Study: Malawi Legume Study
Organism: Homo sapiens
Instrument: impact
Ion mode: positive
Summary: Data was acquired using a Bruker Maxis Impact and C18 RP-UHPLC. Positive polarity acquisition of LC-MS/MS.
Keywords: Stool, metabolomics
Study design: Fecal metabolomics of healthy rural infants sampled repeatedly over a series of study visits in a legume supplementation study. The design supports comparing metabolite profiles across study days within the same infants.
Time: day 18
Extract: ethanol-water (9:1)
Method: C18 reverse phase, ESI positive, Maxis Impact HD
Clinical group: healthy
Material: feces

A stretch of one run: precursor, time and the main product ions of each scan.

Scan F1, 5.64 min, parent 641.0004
172.946 (470), 190.957 (530), 230.885 (397), 299.128 (421), 391.185 (505), 417.146 (518), 517.723 (470), 520.116 (433), 539.268 (999), 593.318 (397), 598.307 (433), 599.217 (385), 602.017 (602), 639.348 (578)

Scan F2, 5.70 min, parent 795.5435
179.091 (29), 215.955 (33), 229.167 (33), 249.033 (31), 361.267 (33), 380.012 (28), 419.271 (42), 446.025 (28), 538.511 (71), 566.301 (37), 740.295 (30), 752.481 (31), 791.596 (38), 795.544 (999)

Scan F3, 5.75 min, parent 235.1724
175.965 (91), 177.167 (62), 191.032 (71), 195.018 (55), 207.177 (58), 213.015 (78), 217.171 (62), 221.154 (110), 228.965 (62), 235.174 (999)

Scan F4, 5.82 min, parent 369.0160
85.031 (483), 138.990 (466), 212.918 (782), 233.252 (549), 297.992 (666), 316.949 (416), 320.043 (999), 327.010 (500), 337.842 (400), 339.012 (633), 349.999 (416), 358.014 (583), 360.021 (549), 367.276 (599)

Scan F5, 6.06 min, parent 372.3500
85.036 (870), 120.984 (999), 141.131 (677), 245.933 (838), 247.934 (564), 313.942 (854), 329.008 (725), 329.965 (741), 348.011 (774), 348.714 (628), 354.351 (919), 355.336 (790), 358.002 (628), 360.246 (774)

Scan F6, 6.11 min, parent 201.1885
75.052 (65), 83.056 (124), 85.106 (90), 89.067 (172), 95.093 (76), 112.044 (59), 112.961 (83), 115.971 (152), 125.026 (131), 128.958 (96), 134.016 (62), 158.962 (79), 159.146 (59), 201.188 (999)

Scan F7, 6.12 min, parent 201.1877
81.074 (94), 89.056 (76), 95.089 (59), 97.992 (114), 103.082 (295), 105.016 (62), 117.093 (194), 121.088 (62), 130.967 (66), 133.999 (121), 159.949 (90), 177.982 (83), 179.112 (142), 201.185 (999)

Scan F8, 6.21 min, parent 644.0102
109.036 (75), 166.094 (78), 217.146 (72), 317.072 (158), 333.001 (72), 337.170 (98), 345.157 (92), 396.476 (72), 517.606 (124), 530.787 (89), 602.056 (127), 613.569 (72), 641.420 (158), 644.006 (999)

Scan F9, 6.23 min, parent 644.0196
180.107 (95), 186.085 (72), 241.011 (107), 255.862 (75), 317.045 (101), 338.206 (72), 444.295 (86), 466.304 (75), 470.179 (104), 609.364 (75), 619.287 (89), 639.405 (101), 640.412 (135), 644.011 (999)

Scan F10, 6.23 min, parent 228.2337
88.074 (59), 123.950 (80), 193.155 (80), 206.995 (86), 212.166 (80), 228.236 (999)

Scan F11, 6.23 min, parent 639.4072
81.076 (87), 125.104 (93), 193.114 (90), 233.075 (78), 241.016 (84), 277.169 (74), 331.158 (90), 430.365 (81), 512.288 (124), 554.314 (93), 560.605 (102), 590.937 (102), 621.541 (115), 639.405 (999)

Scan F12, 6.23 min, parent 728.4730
150.040 (165), 212.016 (121), 303.137 (126), 364.045 (137), 365.807 (154), 400.137 (137), 517.284 (132), 623.246 (187), 626.005 (170), 641.338 (214), 670.167 (143), 676.617 (137), 694.930 (154), 728.470 (999)

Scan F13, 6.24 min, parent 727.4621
133.973 (82), 197.006 (60), 201.043 (70), 257.145 (70), 337.830 (80), 386.092 (85), 416.911 (72), 430.143 (85), 518.709 (70), 617.141 (67), 641.321 (102), 642.358 (109), 715.998 (82), 727.464 (999)

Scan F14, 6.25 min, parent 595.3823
95.092 (60), 180.108 (53), 184.065 (101), 200.042 (55), 212.095 (51), 226.956 (51), 239.116 (60), 301.005 (71), 303.156 (51), 314.168 (53), 341.091 (64), 350.956 (79), 526.028 (57), 595.385 (999)

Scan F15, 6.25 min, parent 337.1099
122.039 (56), 140.954 (66), 232.874 (61), 245.923 (74), 248.895 (45), 263.846 (66), 283.021 (45), 299.132 (77), 301.089 (50), 305.677 (66), 313.209 (138), 329.063 (66), 331.925 (56), 337.105 (999)

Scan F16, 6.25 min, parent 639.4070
243.018 (52), 252.896 (52), 293.209 (42), 302.172 (48), 303.085 (43), 386.172 (57), 446.830 (42), 468.951 (42), 492.408 (50), 524.787 (48), 568.054 (42), 594.995 (43), 602.024 (57), 639.410 (999)

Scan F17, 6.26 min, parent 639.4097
171.063 (44), 254.015 (39), 259.100 (37), 299.108 (39), 328.198 (57), 378.400 (51), 477.739 (40), 513.261 (42), 554.323 (50), 566.170 (36), 567.341 (42), 587.504 (40), 625.463 (44), 639.410 (999)

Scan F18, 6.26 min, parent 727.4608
184.068 (91), 238.108 (82), 286.924 (104), 312.099 (91), 337.291 (117), 381.035 (72), 512.045 (79), 605.026 (98), 628.627 (85), 645.004 (76), 658.975 (95), 663.941 (72), 708.367 (79), 727.461 (999)

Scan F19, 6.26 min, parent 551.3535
86.105 (75), 88.044 (65), 102.071 (90), 119.088 (80), 121.099 (65), 266.275 (98), 324.921 (67), 332.196 (70), 348.251 (65), 442.195 (83), 463.268 (83), 465.245 (70), 497.225 (75), 551.354 (999)

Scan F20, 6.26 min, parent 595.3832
126.093 (46), 181.118 (74), 189.171 (39), 287.150 (43), 299.128 (49), 299.973 (37), 339.265 (40), 339.308 (46), 513.325 (39), 533.463 (42), 533.599 (51), 550.602 (49), 551.537 (96), 595.381 (999)

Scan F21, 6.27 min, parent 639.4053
115.072 (27), 162.925 (24), 178.107 (25), 182.973 (25), 194.992 (29), 330.199 (27), 474.748 (31), 524.670 (27), 541.788 (38), 553.293 (53), 557.757 (27), 565.461 (27), 622.341 (40), 639.406 (999)

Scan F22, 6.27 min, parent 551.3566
184.072 (61), 254.196 (67), 260.974 (63), 267.907 (84), 303.029 (59), 369.336 (59), 390.323 (59), 450.187 (76), 465.246 (95), 473.518 (74), 493.224 (59), 509.227 (61), 519.046 (65), 551.359 (999)

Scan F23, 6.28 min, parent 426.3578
85.034 (278), 109.105 (89), 115.081 (78), 119.077 (76), 124.041 (70), 229.109 (73), 300.115 (78), 308.205 (70), 364.768 (78), 367.296 (89), 371.096 (81), 383.241 (92), 424.346 (200), 426.363 (999)

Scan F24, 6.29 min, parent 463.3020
80.955 (110), 85.111 (87), 88.043 (69), 107.087 (79), 115.039 (94), 252.030 (74), 290.815 (64), 294.303 (76), 371.205 (76), 417.722 (76), 433.185 (74), 441.828 (76), 448.931 (99), 463.304 (999)

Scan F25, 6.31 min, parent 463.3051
81.074 (47), 85.035 (41), 85.074 (61), 158.966 (46), 165.096 (121), 235.037 (41), 240.159 (41), 292.292 (42), 375.245 (68), 389.249 (66), 427.250 (42), 428.208 (41), 431.756 (42), 463.304 (999)

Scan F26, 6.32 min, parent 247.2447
79.063 (52), 81.077 (78), 93.074 (57), 95.090 (164), 106.115 (93), 107.095 (100), 123.124 (69), 149.137 (180), 150.138 (57), 165.116 (57), 191.189 (71), 203.140 (66), 221.155 (157), 247.245 (999)

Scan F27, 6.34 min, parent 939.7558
321.212 (107), 322.214 (21), 339.222 (398), 340.226 (90), 345.239 (58), 357.233 (468), 358.236 (94), 359.236 (21), 375.242 (158), 376.247 (29), 639.487 (999), 640.491 (411), 641.496 (69)

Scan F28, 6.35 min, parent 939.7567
321.211 (109), 323.253 (49), 339.222 (430), 340.223 (66), 345.233 (53), 357.233 (491), 358.238 (76), 375.243 (174), 376.245 (43), 639.383 (26), 639.488 (999), 640.494 (373), 641.493 (88), 645.516 (28)

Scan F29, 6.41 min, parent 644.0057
142.946 (47), 215.144 (58), 220.036 (60), 225.274 (41), 347.934 (43), 457.257 (54), 464.232 (49), 501.986 (49), 598.448 (54), 608.903 (45), 619.515 (45), 624.519 (56), 629.325 (41), 644.012 (999)

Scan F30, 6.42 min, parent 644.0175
157.105 (71), 173.018 (68), 216.107 (86), 227.130 (71), 294.248 (92), 301.003 (71), 344.071 (86), 376.057 (83), 388.059 (68), 421.049 (83), 477.232 (74), 639.665 (71), 641.002 (142), 644.009 (999)

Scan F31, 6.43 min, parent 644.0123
90.067 (59), 131.075 (59), 173.027 (95), 187.139 (68), 210.926 (55), 461.271 (57), 468.743 (50), 484.004 (52), 555.783 (57), 556.008 (50), 576.961 (52), 578.073 (50), 612.374 (55), 644.007 (999)

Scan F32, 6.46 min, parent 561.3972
146.063 (53), 176.932 (68), 237.140 (58), 254.120 (98), 262.896 (58), 303.050 (53), 332.040 (91), 340.357 (81), 355.120 (58), 382.046 (65), 495.239 (88), 516.518 (58), 532.888 (60), 561.398 (999)

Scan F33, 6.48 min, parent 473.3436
147.046 (70), 175.138 (68), 225.171 (61), 226.990 (57), 299.258 (156), 300.259 (92), 302.981 (64), 397.264 (59), 411.313 (77), 432.330 (61), 446.198 (86), 460.999 (68), 470.204 (68), 473.346 (999)

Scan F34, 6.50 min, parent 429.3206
85.034 (111), 86.013 (64), 97.031 (56), 109.108 (54), 144.092 (68), 154.988 (58), 183.022 (58), 285.294 (70), 314.127 (80), 373.244 (68), 413.269 (56), 426.322 (66), 427.359 (290), 429.321 (999)

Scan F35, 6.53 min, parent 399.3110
81.075 (79), 85.035 (368), 85.107 (104), 212.926 (122), 242.850 (88), 299.198 (101), 326.004 (85), 330.322 (119), 366.981 (116), 377.002 (157), 378.006 (239), 387.009 (88), 388.005 (104), 399.309 (999)

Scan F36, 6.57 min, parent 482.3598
104.113 (666), 125.009 (128), 130.069 (132), 181.032 (132), 184.076 (178), 308.294 (187), 313.136 (137), 313.271 (461), 341.306 (999), 377.121 (141), 428.007 (137), 439.132 (182), 453.799 (169), 480.344 (648)

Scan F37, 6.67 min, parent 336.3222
83.029 (770), 97.104 (562), 129.057 (603), 133.970 (479), 143.085 (500), 156.133 (500), 175.151 (666), 180.107 (999), 207.033 (645), 241.148 (500), 283.901 (562), 319.306 (812), 320.169 (520), 320.303 (520)

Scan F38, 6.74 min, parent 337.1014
262.928 (54), 267.120 (61), 279.046 (86), 288.855 (57), 324.144 (83), 331.230 (64), 337.105 (999)

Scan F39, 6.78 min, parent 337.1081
107.974 (87), 176.036 (80), 192.962 (62), 193.018 (62), 239.009 (68), 252.847 (56), 269.322 (62), 290.995 (59), 296.234 (59), 301.315 (65), 311.902 (84), 313.206 (87), 317.198 (65), 337.107 (999)

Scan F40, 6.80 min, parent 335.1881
102.059 (999), 148.974 (656), 165.033 (656), 170.921 (593), 227.068 (968), 243.046 (937), 246.903 (593), 301.177 (656), 313.194 (656), 320.218 (500), 333.154 (968)

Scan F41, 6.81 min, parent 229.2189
83.091 (119), 85.107 (67), 89.066 (183), 101.062 (81), 103.082 (180), 111.084 (70), 115.091 (73), 117.098 (168), 131.061 (67), 190.856 (96), 191.170 (87), 205.015 (73), 209.191 (87), 229.218 (999)

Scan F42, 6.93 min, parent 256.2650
81.079 (98), 85.037 (52), 88.085 (83), 107.052 (52), 112.926 (60), 141.977 (60), 162.121 (72), 168.987 (104), 176.952 (92), 186.902 (52), 205.131 (92), 220.141 (89), 235.226 (75), 256.268 (999)

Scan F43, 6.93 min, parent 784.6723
104.113 (225), 184.077 (780), 187.073 (118), 252.272 (146), 264.271 (999), 265.276 (291), 282.276 (347), 376.276 (156), 522.535 (135), 543.330 (142), 604.601 (430), 605.613 (232), 766.656 (559), 767.660 (198)

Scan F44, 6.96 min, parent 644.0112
129.073 (88), 206.893 (81), 263.063 (78), 281.031 (132), 303.016 (81), 339.021 (78), 344.913 (75), 346.283 (100), 380.883 (75), 443.712 (144), 473.231 (78), 602.870 (110), 642.486 (78), 644.016 (999)

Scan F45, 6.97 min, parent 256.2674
83.092 (106), 88.080 (55), 111.085 (64), 111.124 (44), 116.115 (55), 125.105 (51), 135.122 (66), 154.170 (46), 181.157 (72), 195.219 (47), 219.217 (121), 220.215 (74), 237.222 (90), 256.265 (999)

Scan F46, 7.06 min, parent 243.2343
85.106 (316), 89.063 (202), 106.037 (455), 184.108 (266), 199.147 (379), 226.179 (266), 228.121 (392), 243.230 (999)

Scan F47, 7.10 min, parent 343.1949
109.106 (53), 113.025 (57), 119.089 (49), 173.031 (53), 198.105 (63), 219.078 (53), 232.805 (59), 233.075 (51), 241.089 (77), 287.239 (51), 334.915 (53), 341.187 (67), 341.264 (144), 343.194 (999)

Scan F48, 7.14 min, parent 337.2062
107.088 (375), 125.000 (375), 144.983 (479), 153.025 (375), 157.064 (354), 181.017 (375), 189.009 (999), 191.000 (375), 203.026 (854), 233.033 (458), 269.091 (500), 333.848 (500), 335.159 (395), 335.209 (437)

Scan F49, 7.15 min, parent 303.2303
81.072 (38), 88.044 (44), 159.115 (48), 163.079 (40), 167.047 (50), 167.142 (53), 230.866 (34), 231.109 (40), 243.211 (40), 269.233 (34), 291.181 (86), 297.930 (42), 301.144 (52), 303.228 (999)

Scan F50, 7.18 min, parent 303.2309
115.059 (80), 165.048 (54), 180.112 (74), 236.028 (63), 243.171 (57), 244.033 (46), 248.885 (49), 301.150 (74), 303.227 (999)

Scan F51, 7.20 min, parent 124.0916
83.070 (47), 84.063 (65), 102.895 (84), 107.062 (81), 124.091 (999)

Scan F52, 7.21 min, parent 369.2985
109.108 (99), 116.074 (85), 135.120 (82), 187.160 (77), 215.859 (110), 225.102 (79), 246.986 (74), 247.249 (104), 253.135 (77), 269.109 (90), 269.950 (88), 273.022 (93), 283.269 (82), 369.297 (999)

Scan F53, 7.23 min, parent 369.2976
85.107 (65), 123.123 (56), 133.108 (52), 147.120 (72), 184.076 (144), 271.175 (79), 287.088 (70), 304.074 (54), 324.323 (88), 336.177 (90), 338.990 (88), 348.689 (72), 355.265 (56), 369.297 (999)

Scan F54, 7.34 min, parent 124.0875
123.095 (165), 124.092 (999)

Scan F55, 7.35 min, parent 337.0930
89.067 (400), 109.108 (999), 124.049 (327), 162.908 (363), 219.111 (363), 313.200 (436), 326.911 (527)

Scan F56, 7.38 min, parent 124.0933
102.978 (44), 107.060 (52), 115.969 (55), 116.977 (47), 124.091 (999)

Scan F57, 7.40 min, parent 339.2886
99.083 (53), 151.118 (41), 167.110 (41), 201.869 (41), 205.197 (49), 269.944 (47), 272.975 (59), 310.110 (41), 337.008 (43), 337.037 (45), 337.107 (999), 337.273 (87), 337.328 (57), 339.286 (564)

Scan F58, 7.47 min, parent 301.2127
75.885 (15), 82.079 (19), 89.064 (12), 98.108 (12), 144.109 (10), 240.161 (12), 240.236 (32), 257.149 (12), 257.247 (14), 258.252 (129), 276.265 (28), 284.860 (15), 299.349 (15), 301.213 (999)

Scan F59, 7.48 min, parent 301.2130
83.055 (16), 89.066 (13), 131.089 (13), 144.131 (13), 149.145 (13), 240.241 (31), 249.011 (16), 257.164 (17), 257.249 (53), 258.253 (181), 259.253 (17), 276.260 (14), 294.207 (15), 301.212 (999)

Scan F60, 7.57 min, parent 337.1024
95.091 (627), 107.058 (627), 140.988 (999), 149.139 (650), 174.992 (999), 179.038 (465), 181.045 (558), 199.028 (511), 199.067 (650), 213.047 (697), 214.879 (465), 225.038 (465), 236.068 (465), 296.141 (465)

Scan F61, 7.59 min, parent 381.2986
81.076 (110), 181.053 (121), 184.074 (94), 187.026 (124), 203.025 (193), 209.085 (124), 241.078 (110), 308.299 (118), 338.341 (99), 339.185 (210), 342.196 (140), 357.190 (212), 359.196 (115), 381.296 (999)

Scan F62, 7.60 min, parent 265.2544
81.080 (92), 85.109 (150), 97.068 (83), 97.108 (89), 135.119 (99), 142.015 (95), 155.142 (54), 179.187 (108), 242.893 (70), 247.242 (99), 248.242 (102), 260.893 (54), 261.106 (64), 265.256 (999)

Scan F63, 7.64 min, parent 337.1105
95.090 (799), 131.004 (799), 135.118 (699), 145.129 (999), 158.059 (833), 199.006 (699), 221.103 (633), 223.100 (633), 229.040 (866), 241.078 (833), 254.260 (666), 278.249 (932), 282.082 (833), 335.143 (799)

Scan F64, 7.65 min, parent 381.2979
100.000 (46), 143.010 (66), 155.010 (77), 174.991 (61), 178.986 (46), 184.081 (55), 269.086 (55), 338.343 (102), 339.183 (183), 341.184 (117), 357.194 (198), 358.197 (45), 359.192 (75), 381.296 (999)

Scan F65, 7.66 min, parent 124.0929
83.069 (73), 97.068 (49), 115.970 (46), 124.091 (999)

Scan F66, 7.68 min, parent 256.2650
98.110 (92), 106.069 (59), 144.097 (66), 164.151 (69), 212.110 (53), 230.244 (56), 251.914 (105), 256.268 (999)

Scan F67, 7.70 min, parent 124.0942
122.028 (77), 124.092 (999)

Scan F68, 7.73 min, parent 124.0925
116.971 (47), 124.092 (999)

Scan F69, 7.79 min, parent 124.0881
123.094 (106), 123.121 (46), 124.042 (41), 124.090 (999)

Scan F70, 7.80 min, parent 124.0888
83.065 (54), 84.052 (32), 116.980 (65), 124.092 (999)

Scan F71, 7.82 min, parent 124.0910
106.079 (42), 115.968 (50), 116.975 (64), 124.092 (999)

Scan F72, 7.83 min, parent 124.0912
83.068 (37), 87.997 (34), 116.976 (40), 124.092 (999)

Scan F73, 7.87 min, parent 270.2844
121.055 (999), 170.156 (860), 231.129 (583), 233.144 (527), 251.214 (777), 254.092 (694), 268.019 (888)

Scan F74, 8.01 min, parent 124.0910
84.085 (55), 115.972 (51), 124.090 (999)

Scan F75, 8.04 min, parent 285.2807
81.076 (109), 83.056 (67), 83.091 (140), 89.065 (143), 97.108 (71), 115.971 (71), 152.148 (62), 159.137 (71), 166.161 (71), 173.151 (65), 187.173 (89), 191.197 (89), 196.185 (85), 285.282 (999)

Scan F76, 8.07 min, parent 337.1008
100.085 (560), 123.084 (487), 134.995 (560), 184.891 (512), 197.083 (609), 217.078 (487), 308.905 (999), 309.902 (536), 335.216 (414)

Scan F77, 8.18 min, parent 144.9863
104.048 (155), 121.928 (65), 121.970 (999), 123.970 (87), 131.965 (79), 144.987 (370)

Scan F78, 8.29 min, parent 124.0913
83.068 (45), 107.068 (22), 124.091 (999)

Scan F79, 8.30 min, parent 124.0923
83.063 (40), 84.049 (14), 107.074 (15), 115.961 (15), 116.953 (12), 116.974 (12), 124.091 (999)

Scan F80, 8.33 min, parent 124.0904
83.066 (27), 84.049 (13), 107.067 (10), 124.091 (999)

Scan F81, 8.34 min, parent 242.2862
85.072 (65), 85.108 (89), 127.150 (77), 133.103 (80), 182.112 (59), 184.898 (68), 184.959 (47), 193.022 (68), 227.096 (62), 242.287 (999)

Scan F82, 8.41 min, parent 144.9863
103.960 (61), 104.052 (36), 117.982 (32), 121.946 (34), 121.971 (999), 123.959 (36), 131.968 (135), 139.995 (52), 144.986 (182)

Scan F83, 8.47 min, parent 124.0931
83.060 (10), 84.051 (11), 107.062 (15), 115.966 (25), 116.979 (19), 124.091 (999)

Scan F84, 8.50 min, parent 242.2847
86.111 (107), 116.973 (83), 133.981 (61), 184.887 (70), 192.914 (80), 242.287 (999)

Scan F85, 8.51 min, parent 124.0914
83.066 (32), 115.971 (21), 124.091 (999)

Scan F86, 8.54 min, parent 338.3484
89.074 (999), 95.088 (653), 99.086 (510), 150.046 (653), 169.035 (694), 185.888 (714), 202.873 (408), 212.089 (591), 222.992 (571), 223.204 (428), 254.234 (489), 277.199 (387), 321.330 (428), 322.175 (408)

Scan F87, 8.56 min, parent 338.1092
80.957 (118), 137.063 (123), 140.964 (123), 162.916 (203), 198.194 (128), 276.874 (112), 294.193 (134), 296.146 (182), 296.330 (150), 308.860 (85), 321.314 (118), 336.268 (123), 338.106 (999)

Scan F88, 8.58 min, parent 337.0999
80.953 (638), 97.110 (527), 135.059 (500), 163.128 (555), 170.046 (472), 177.095 (999), 198.188 (944), 241.210 (472), 255.241 (472), 267.749 (610), 274.884 (555), 276.055 (555), 335.234 (888), 335.305 (583)

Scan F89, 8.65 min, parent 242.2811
99.123 (95), 168.903 (78), 184.890 (112), 200.972 (55), 242.284 (999)

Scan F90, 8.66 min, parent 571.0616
89.065 (75), 90.981 (146), 131.088 (91), 162.911 (75), 184.888 (88), 233.023 (78), 264.225 (117), 299.125 (94), 336.929 (153), 340.716 (101), 346.775 (91), 352.924 (78), 569.328 (81), 571.055 (999)

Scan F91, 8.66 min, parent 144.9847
74.944 (38), 117.983 (23), 121.971 (999), 122.017 (25), 122.970 (36), 131.965 (188), 144.986 (253)
